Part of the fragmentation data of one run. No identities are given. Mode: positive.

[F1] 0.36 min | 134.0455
MZ;Abundance [%]
82.0421;19
91.0586;6
92.0257;16
94.0413;26
107.0485;6
110.0358;98
119.0358;100
120.0214;8

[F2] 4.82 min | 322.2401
MZ;Abundance [%]
123.0638;4
136.0784;4
178.1261;4
179.1318;10
192.1382;5
262.2172;8
263.2230;4
290.2107;55
291.2148;10
322.2365;100

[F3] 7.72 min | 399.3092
MZ;Abundance [%]
115.9614;13
247.9290;4
311.2975;6
399.3085;100

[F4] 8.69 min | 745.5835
MZ;Abundance [%]
95.0872;23
109.1009;12
123.1190;13
233.0293;13
238.0227;16
241.0234;17
249.2573;14
254.1461;27
267.2692;56
268.2725;11
341.3057;100
342.3130;30
357.2107;12
375.2190;11
381.2986;24
382.3023;46
383.3072;24
384.3071;25
385.7798;10
386.2801;16
387.2773;60
387.7783;31
388.2777;23
388.7765;17
413.2381;11
415.2365;49
430.2473;21
431.2499;25
433.2455;70
434.2507;12
435.2463;20
489.2718;28
505.2870;17
507.2849;38
508.2886;16
509.2765;18

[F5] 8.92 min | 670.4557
MZ;Abundance [%]
311.2903;5
670.4551;100

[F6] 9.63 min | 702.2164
MZ;Abundance [%]
149.0478;10
167.0585;10
223.0647;48
224.0648;12
225.0441;24
226.0477;5
239.0961;4
266.9976;13
281.0478;16
282.0517;7
285.0100;35
286.0053;4
287.0120;4
297.0834;14
298.0848;6
299.0613;57
300.0631;15
301.0630;9
341.0198;9
342.0148;10
355.0709;100
356.0730;29
357.0648;17
358.0706;6
359.0280;37
360.0289;18
361.0303;7
371.1024;41
372.1016;12
373.0999;10
429.0902;28
430.0929;14
431.0905;7
445.1195;5
698.9603;8
699.4745;6

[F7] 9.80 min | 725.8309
MZ;Abundance [%]
723.5325;8
725.8281;100

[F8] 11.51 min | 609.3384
MZ;Abundance [%]
115.9654;7
609.3409;100

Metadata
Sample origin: Mus musculus
MS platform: impact
Method: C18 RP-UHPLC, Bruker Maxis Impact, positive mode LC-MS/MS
